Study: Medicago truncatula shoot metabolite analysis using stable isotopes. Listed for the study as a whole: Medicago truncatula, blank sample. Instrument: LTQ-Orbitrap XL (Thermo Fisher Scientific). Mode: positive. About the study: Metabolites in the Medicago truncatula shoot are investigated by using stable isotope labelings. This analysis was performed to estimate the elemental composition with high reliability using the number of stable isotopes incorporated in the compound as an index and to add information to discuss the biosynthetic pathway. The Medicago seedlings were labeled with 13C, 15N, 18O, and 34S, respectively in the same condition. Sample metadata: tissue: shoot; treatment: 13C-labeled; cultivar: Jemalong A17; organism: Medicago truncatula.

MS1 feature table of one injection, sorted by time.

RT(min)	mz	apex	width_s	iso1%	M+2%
33.34	496.255	2.6e5	9	-	-
33.34	516.321	2.4e5	9	-	-
33.34	497.259	2.3e5	9	-	-
33.34	488.290	2.1e5	9	-	-
33.34	495.252	2.1e5	9	-	-
33.34	515.318	1.5e5	9	-	-
33.34	498.262	1.4e5	9	-	-
33.34	494.249	1.2e5	9	-	-
33.34	487.286	1.2e5	9	-	-
33.49	1084.691	5.3e5	12	-	-
33.49	1083.687	3.9e5	12	-	-
33.49	1132.759	3.5e5	12	102	109
33.49	1131.755	2.8e5	12	-	-
33.49	1082.684	2.2e5	12	-	-
33.49	1130.752	2.0e5	12	-	-
33.49	1045.560	1.7e5	12	72	48
33.49	1081.681	1.5e5	12	-	-
33.49	1129.749	1.5e5	12	-	-
33.53	316.285	3.5e5	12	33	18
33.53	331.336	2.6e5	10	-	-
33.53	332.339	2.6e5	10	-	-
33.53	330.332	2.2e5	10	-	-
33.53	333.342	2.1e5	12	-	-
33.53	329.329	1.6e5	10	-	-
33.65	350.218	2.4e5	31	17	-
33.69	624.382	1.7e5	9	-	-
33.69	625.385	1.2e5	9	19	-
33.77	1029.723	5.6e5	12	99	72
33.77	1028.720	5.3e5	12	-	-
33.77	988.586	5.3e5	12	53	16
33.77	978.645	5.1e5	12	-	-
33.77	1027.717	4.5e5	12	-	-
33.77	1026.713	3.8e5	12	-	-
33.77	977.642	3.1e5	12	-	-
33.77	1025.710	2.7e5	12	-	-
33.77	1004.641	2.0e5	12	94	86
33.77	1024.707	2.0e5	12	-	-
33.77	976.639	2.0e5	12	-	-
33.77	965.510	1.9e5	12	49	20
33.77	1007.651	1.8e5	12	73	58
